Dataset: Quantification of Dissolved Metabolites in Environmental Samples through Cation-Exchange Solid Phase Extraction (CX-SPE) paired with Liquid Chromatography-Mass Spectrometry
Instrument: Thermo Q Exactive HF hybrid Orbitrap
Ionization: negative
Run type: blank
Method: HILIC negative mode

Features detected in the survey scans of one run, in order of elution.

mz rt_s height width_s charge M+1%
189.030 95 8.8e4 5 - -
191.108 96 2.8e5 11 - -
198.079 96 2.6e5 9 - -
189.078 96 2.1e5 15 - -
135.035 96 2.0e5 12 - -
116.024 96 1.9e5 5 - -
162.078 96 1.9e5 9 - -
233.082 96 1.8e5 22 - -
184.062 96 1.6e5 15 - -
355.099 96 1.5e5 92 - -
200.094 96 1.5e5 15 - -
339.201 96 1.4e5 15 - -
317.177 96 9.5e4 13 - -
142.040 96 9.3e4 14 - -
101.023 96 6.8e4 10 - -
202.051 97 3.3e5 6 - -
283.639 97 3.1e5 14 - -
233.119 97 3.0e5 10 - -
231.103 97 2.5e5 19 - -
283.629 97 2.2e5 13 - -
203.071 97 2.1e5 9 - -
249.114 97 2.0e5 10 - -
101.060 97 2.0e5 92 - -
223.076 97 2.0e5 7 - -
129.989 97 1.9e5 7 - -
201.149 97 1.9e5 11 - -
263.093 97 1.9e5 13 - -
211.067 97 1.8e5 10 - -
315.125 97 1.6e5 18 - -
249.971 97 1.3e5 127 - -
291.124 97 1.2e5 17 - -
64.969 97 1.1e5 5 - -
195.102 97 1.0e5 9 - -
288.125 97 9.8e4 13 - -
229.087 98 3.2e5 12 - -
253.052 98 2.9e5 12 - -
189.092 98 2.9e5 12 - -
275.130 98 2.7e5 10 - -
247.098 98 2.5e5 18 - -
121.065 98 1.9e5 7 - -
249.077 98 1.8e5 18 - -
179.071 98 1.8e5 8 - -
235.122 98 1.5e5 13 - -
235.098 98 1.5e5 20 - -
63.961 98 1.3e5 6 - -
250.145 98 9.6e4 9 - -
203.108 99 2.8e5 13 - -
198.019 99 2.4e5 6 - -
116.934 99 2.4e5 114 - -
223.113 99 2.2e5 7 - -
169.123 99 1.6e5 9 - -
211.097 99 1.5e5 10 - -
207.103 99 1.5e5 17 - -
239.072 99 1.0e5 7 - -
194.906 99 1.0e5 8 - -
207.139 99 3.4e5 9 - -
159.102 99 3.1e5 6 - -
173.035 99 3.0e5 7 - -
227.002 99 2.8e5 6 - -
314.068 99 2.7e5 8 - -
257.085 99 1.8e5 10 - -
205.051 99 1.7e5 12 - -
255.067 99 1.6e5 6 - -
227.108 99 1.5e5 11 - -
303.197 99 1.1e5 9 - -
195.067 99 1.0e5 10 - -
137.011 100 2.9e5 6 - -
135.044 100 2.3e5 8 - -
243.070 100 1.7e5 6 - -
241.087 100 1.6e5 13 - -
161.035 100 1.3e5 4 - -
227.230 100 1.3e5 6 - -
263.129 100 1.1e5 13 - -
219.103 101 3.0e5 15 - -
165.041 101 2.9e5 7 - -
238.109 101 2.7e5 293 - -
108.020 101 2.3e5 8 - -
109.016 101 1.5e5 6 - -
161.097 101 1.1e5 6 - -
473.284 101 1.0e5 36 - -
287.003 102 1.4e5 6 - -
188.093 102 1.2e5 6 - -
167.107 102 1.0e5 6 - -
289.182 102 9.4e4 17 - -
153.092 102 8.8e4 14 - -
261.077 102 6.7e4 9 - -
164.035 103 1.9e5 6 - -
187.076 103 1.3e5 9 - -
199.075 103 1.1e5 6 - -
228.161 103 9.5e4 6 - -
168.066 103 8.6e4 8 - -
184.000 103 8.1e4 5 - -
305.177 103 6.0e4 6 - -
175.076 104 2.9e5 8 - -
244.029 104 2.3e5 7 - -
61.002 104 2.0e5 8 - -
197.028 104 1.5e5 8 - -
304.120 104 1.3e5 5 - -
268.988 104 9.4e4 4 - -
181.087 104 8.6e4 15 - -
210.060 105 3.4e5 23 - -
227.071 105 3.3e5 7 - -
168.103 105 2.5e5 5 - -
251.072 105 2.2e5 17 - -
189.055 105 1.7e5 8 - -
155.107 105 1.6e5 13 - -
61.017 105 1.4e5 14 - -
143.071 105 1.0e5 17 - -
340.066 105 9.4e4 8 - -
231.066 105 9.3e4 9 - -
110.071 105 8.7e4 37 - -
297.154 105 8.1e4 35 - -
345.045 105 7.6e4 8 - -
99.055 105 6.9e4 17 - -
247.062 105 6.9e4 17 - -
249.114 105 6.6e4 15 - -
110.939 105 5.6e4 8 - -
61.010 105 5.5e4 12 - -
218.082 105 5.2e4 5 - -
146.072 106 3.1e5 7 - -
177.078 106 3.1e5 13 - -
162.067 106 3.0e5 27 - -
215.002 106 2.8e5 7 - -
189.078 106 2.8e5 6 - -
172.062 106 2.7e5 7 - -
89.014 106 2.6e5 5 - -
121.040 106 2.3e5 13 - -
161.083 106 2.3e5 5 - -
183.067 106 2.2e5 5 - -
200.094 106 1.9e5 7 - -
190.073 106 1.8e5 7 - -
146.035 106 1.8e5 5 - -
174.078 106 1.8e5 16 - -
161.046 106 1.8e5 15 - -
160.051 106 1.7e5 15 - -
112.998 106 1.7e5 9 - -
201.113 106 1.5e5 11 - -
202.074 106 1.5e5 15 - -
133.040 106 1.4e5 13 - -
237.089 106 1.4e5 13 - -
164.071 106 1.3e5 7 - -
148.062 106 1.2e5 12 - -
156.056 106 1.2e5 31 - -
228.089 106 1.1e5 7 - -
231.992 106 1.1e5 5 - -
191.094 106 1.1e5 35 - -
135.030 106 1.0e5 10 - -
169.052 106 1.0e5 11 - -
167.035 106 9.9e4 4 - -
117.019 106 9.8e4 8 - -
117.045 106 9.7e4 27 - -
149.083 106 6.0e4 5 - -
217.928 107 1.8e5 6 - -
147.019 107 8.0e4 9 - -
122.072 107 7.4e4 22 - -
167.071 107 6.6e4 16 - -
240.089 107 6.0e4 10 - -
168.030 107 4.7e4 7 - -
151.039 108 2.3e5 5 - -
215.930 108 1.8e5 6 - -
226.036 108 1.6e5 6 - -
260.130 108 1.1e5 13 - -
197.083 108 1.1e5 8 - -
181.065 108 9.5e4 6 - -
110.043 108 9.0e4 16 - -
147.081 108 8.8e4 27 - -
201.982 109 2.2e5 6 - -
191.035 109 2.0e5 6 - -
161.060 109 1.9e5 12 - -
251.003 109 1.2e5 4 - -
127.014 109 8.7e4 6 - -
153.001 109 8.3e4 6 - -
175.098 109 7.7e4 18 - -
145.123 109 6.2e4 6 - -
178.073 109 4.3e4 8 - -
204.092 110 2.6e5 6 - -
212.006 110 1.4e5 6 - -
239.035 110 8.9e4 8 - -
379.190 110 8.0e4 9 - -
250.109 110 7.9e4 11 - -
174.056 110 6.3e4 9 - -
290.104 110 6.1e4 12 - -
188.939 110 5.9e4 14 - -
124.040 110 5.8e4 4 - -
160.040 110 4.8e4 5 - -
343.213 111 2.1e5 12 - -
187.040 111 2.0e5 6 - -
118.029 111 1.4e5 10 - -
107.049 111 1.1e5 10 - -
229.054 111 9.4e4 8 - -
229.063 111 8.1e4 48 - -
227.222 111 7.9e4 15 - -
144.045 111 6.7e4 6 - -
253.145 111 5.3e4 6 - -
209.082 111 5.2e4 15 - -
204.066 111 4.6e4 6 - -
265.158 111 4.6e4 6 - -
116.024 111 2.2e5 15 - -
123.067 111 2.2e5 15 - -
170.028 111 1.8e5 8 - -
194.009 111 7.5e4 9 - -
137.046 111 5.7e4 22 - -
93.008 112 2.9e5 6 - -
84.044 112 7.7e4 17 - -
214.145 112 6.3e4 10 - -
191.057 112 6.2e4 9 - -
159.045 112 5.2e4 8 - -
227.002 113 3.3e5 9 - -
207.012 113 3.2e5 6 - -
189.022 113 1.1e5 6 - -
76.003 113 7.3e4 7 - -
156.066 113 6.4e4 13 - -
94.004 113 5.9e4 6 - -
250.145 113 5.8e4 32 - -
169.032 113 5.7e4 6 - -
158.126 113 5.5e4 21 - -
101.035 113 4.8e4 10 - -
88.039 113 4.3e4 7 - -
185.064 114 2.1e5 6 - -
189.030 114 1.1e5 9 - -
165.030 114 1.1e5 8 - -
300.182 114 9.8e4 9 - -
201.019 114 6.7e4 5 - -
117.928 114 6.4e4 12 - -
231.124 114 6.0e4 5 - -
132.988 114 4.7e4 6 - -
112.985 115 2.9e5 7 - -
228.161 115 2.0e5 7 - -
167.053 115 1.4e5 7 - -
173.060 115 7.5e4 8 - -
150.055 115 5.3e4 7 - -
201.055 115 5.2e4 5 - -
162.960 115 4.8e4 17 - -
178.054 115 4.2e4 5 - -
117.091 116 3.1e5 6 - -
274.109 116 8.7e4 16 - -
179.107 116 8.5e4 6 - -
243.034 117 3.1e5 6 - -
200.986 117 1.8e5 7 - -
122.024 117 1.8e5 7 - -
217.042 117 1.6e5 6 - -
211.007 117 1.4e5 6 - -
141.091 117 1.1e5 16 - -
337.332 117 9.3e4 47 - -
420.141 117 9.3e4 10 - -
141.018 117 7.0e4 6 - -
143.009 117 6.5e4 5 - -
167.118 117 6.4e4 5 - -
190.014 117 5.7e4 4 - -
169.014 117 5.5e4 6 - -
218.082 117 5.4e4 5 - -
166.957 117 4.8e4 15 - -
110.939 117 4.1e4 12 - -
154.087 118 2.5e5 11 - -
182.046 118 1.5e5 7 - -
285.208 118 6.0e4 6 - -
339.905 118 5.5e4 13 - -
175.040 118 4.7e4 7 - -
155.071 119 2.6e5 7 - -
146.024 119 2.3e5 12 - -
269.083 119 2.0e5 6 - -
142.099 119 1.8e5 9 - -
199.061 119 1.3e5 8 - -
234.077 119 8.6e4 10 - -
281.161 119 6.4e4 5 - -
151.076 119 6.0e4 17 - -
147.056 119 5.0e4 12 - -
136.942 119 4.7e4 8 - -
237.077 120 2.9e5 8 - -
149.076 120 2.6e5 8 - -
92.026 120 9.3e4 9 - -
227.218 120 8.7e4 13 - -
233.155 120 7.3e4 12 - -
117.034 120 7.0e4 6 - -
91.039 120 5.5e4 24 - -
314.050 120 5.3e4 7 - -
140.046 120 5.1e4 13 - -
139.937 120 4.2e4 11 - -
410.096 121 2.6e5 6 - -
220.989 121 2.5e5 6 - -
155.988 121 2.4e5 6 - -
149.024 121 1.3e5 7 - -
421.004 121 1.1e5 4 - -
388.052 121 9.4e4 6 - -
306.086 121 9.3e4 6 - -
372.973 121 8.7e4 6 - -
108.045 121 7.9e4 12 - -
283.985 121 7.1e4 5 - -
230.105 121 6.7e4 17 - -
260.982 121 6.5e4 5 - -
169.834 121 5.1e4 9 - -
465.138 121 5.1e4 7 - -
61.116 122 2.7e5 20 - -
198.079 122 2.5e5 19 - -
148.070 122 1.3e5 7 - -
199.737 122 9.2e4 4 - -
306.076 122 7.8e4 5 - -
172.070 122 5.7e4 16 - -
151.051 122 5.0e4 12 - -
61.008 122 4.9e4 6 - -
153.055 122 4.2e4 17 - -
168.030 123 2.3e5 6 - -
61.017 123 1.6e5 7 - -
189.113 123 1.4e5 6 - -
179.035 123 1.4e5 6 - -
150.049 123 9.7e4 7 - -
61.027 123 9.1e4 18 - -
61.036 123 8.5e4 13 - -
271.134 123 7.9e4 9 - -
237.135 123 7.6e4 6 - -
96.969 123 7.6e4 19 - -
328.156 123 5.9e4 8 - -
312.053 123 5.8e4 8 - -
123.008 123 4.3e4 10 - -
215.111 123 1.6e5 7 - -
107.037 123 1.2e5 23 - -
265.149 123 8.1e4 30 - -
157.011 123 6.5e4 18 - -
178.087 123 6.1e4 18 - -
214.109 123 5.3e4 6 - -
421.170 123 5.1e4 15 - -
100.003 123 4.4e4 10 - -
165.030 123 4.1e4 6 - -
214.081 124 3.1e5 12 - -
122.035 124 3.0e5 9 - -
193.018 124 2.6e5 4 - -
134.072 124 1.9e5 18 - -
149.046 124 1.7e5 18 - -
69.008 124 1.7e5 6 - -
182.013 124 1.5e5 5 - -
167.053 124 1.5e5 7 - -
113.035 124 1.0e5 27 - -
542.717 124 1.0e5 5 - -
164.082 124 9.7e4 14 - -
227.213 124 9.5e4 15 - -
84.044 124 9.1e4 6 - -
258.045 124 8.7e4 5 - -
151.062 124 8.2e4 15 - -
112.039 124 7.8e4 11 - -
139.050 124 7.7e4 8 - -
182.082 124 6.9e4 15 - -
144.975 124 6.8e4 5 - -
317.140 124 6.2e4 10 - -
138.440 124 5.9e4 5 - -
239.113 124 5.4e4 191 - -
177.092 124 5.2e4 7 - -
164.066 124 4.2e4 10 - -
125.006 125 1.3e5 9 - -
172.991 125 9.7e4 6 - -
229.018 125 9.6e4 7 - -
150.001 125 6.0e4 8 - -
215.069 125 4.9e4 6 - -
131.071 126 2.4e5 6 - -
197.006 126 2.0e5 6 - -
210.078 126 1.2e5 18 - -
147.044 126 1.1e5 13 - -
164.094 126 1.0e5 8 - -
243.100 126 8.8e4 11 - -
155.017 126 6.5e4 6 - -
196.098 126 6.2e4 21 - -
223.073 126 5.7e4 10 - -
158.090 126 4.2e4 10 - -
214.145 127 1.9e5 6 - -
204.066 127 1.4e5 6 - -
228.034 127 1.3e5 6 - -
182.021 127 1.0e5 6 - -
304.066 127 7.1e4 6 - -
248.093 127 5.3e4 6 - -
196.007 128 2.8e5 6 - -
133.065 128 2.7e5 7 - -
168.103 128 2.2e5 7 - -
219.057 128 1.5e5 10 - -
154.014 128 1.5e5 14 - -
234.077 128 1.0e5 14 - -
152.022 128 9.9e4 5 - -
235.061 128 9.2e4 13 - -
195.067 128 7.8e4 20 - -
212.134 128 6.7e4 12 - -
231.088 128 5.5e4 5 - -
185.991 129 2.7e5 6 - -
196.025 129 2.5e5 7 - -
119.049 129 1.7e5 6 - -
162.097 129 8.4e4 7 - -
121.065 129 7.0e4 8 - -
358.958 129 6.6e4 5 - -
242.105 129 4.6e4 13 - -
229.072 129 4.1e4 20 - -
210.041 130 2.6e5 14 1 20
187.062 130 2.0e5 13 - -
396.080 130 1.1e5 5 - -
137.060 130 8.2e4 12 - -
196.991 130 7.0e4 5 - -
166.957 130 6.0e4 11 - -
265.158 130 6.0e4 8 - -
228.070 130 5.6e4 19 - -
336.402 130 5.5e4 5 - -
269.970 130 5.1e4 6 - -
92.050 131 1.9e5 12 - -
151.039 131 1.7e5 10 - -
116.934 131 1.7e5 15 - -
